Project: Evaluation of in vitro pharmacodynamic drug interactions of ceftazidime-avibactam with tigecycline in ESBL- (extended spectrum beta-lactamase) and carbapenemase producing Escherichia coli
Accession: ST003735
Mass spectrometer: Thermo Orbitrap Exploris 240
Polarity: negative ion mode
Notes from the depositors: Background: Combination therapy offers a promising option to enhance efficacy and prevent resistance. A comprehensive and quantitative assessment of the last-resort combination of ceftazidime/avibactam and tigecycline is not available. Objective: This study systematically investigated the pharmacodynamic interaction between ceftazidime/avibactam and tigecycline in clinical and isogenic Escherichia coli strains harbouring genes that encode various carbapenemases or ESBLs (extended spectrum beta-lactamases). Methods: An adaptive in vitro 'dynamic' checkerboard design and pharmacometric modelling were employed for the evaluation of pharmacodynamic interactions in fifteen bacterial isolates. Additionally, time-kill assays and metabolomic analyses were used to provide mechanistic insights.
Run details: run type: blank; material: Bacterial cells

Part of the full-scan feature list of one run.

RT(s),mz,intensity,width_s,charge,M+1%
112,176.8263,8.6e4,12,-,-
112,187.0977,6.7e4,6,-,-
113,134.8651,1.7e6,21,-,-
113,170.8334,9.5e5,32,-,-
114,141.0170,7.7e5,7,-,-
114,107.0445,4.7e5,3,-,-
114,145.0521,4.5e5,4,-,-
114,123.9022,4.4e5,70,-,-
114,131.0365,2.5e5,2,-,-
114,114.9363,1.9e5,3,-,-
114,217.0032,1.7e5,85,-,-
114,104.0255,1.2e5,4,-,-
115,61.9884,1.1e6,19,-,-
115,228.9793,5.6e4,52,-,-
116,65.0146,1.6e6,6,-,-
116,184.9189,2.0e5,283,-,-
117,65.0146,1.7e6,2,-,-
117,174.8273,8.3e4,37,-,-
119,207.9349,2.4e5,56,-,-
119,303.8359,1.1e5,74,-,-
121,141.0171,7.4e5,6,-,-
122,203.9397,1.9e6,59,1,5
122,134.8653,1.6e6,2,-,-
122,121.0296,1.5e5,20,-,-
122,228.9874,7.4e4,11,-,-
122,61.0181,1.9e6,11,-,-
124,196.9721,1.1e6,5,-,-
124,91.0302,9.2e5,3,-,-
124,132.0569,6.3e5,3,-,-
124,145.0521,5.9e5,3,-,-
124,68.0143,5.8e5,4,-,-
124,92.0255,5.3e5,3,-,-
124,107.0365,4.7e5,4,-,-
124,157.0522,4.6e5,3,-,-
124,130.0412,4.6e5,3,-,-
124,133.0521,3.8e5,4,-,-
124,120.0569,3.7e5,3,-,-
124,118.0412,3.4e5,3,-,-
124,131.0365,3.4e5,3,-,-
124,114.9364,3.4e5,3,-,-
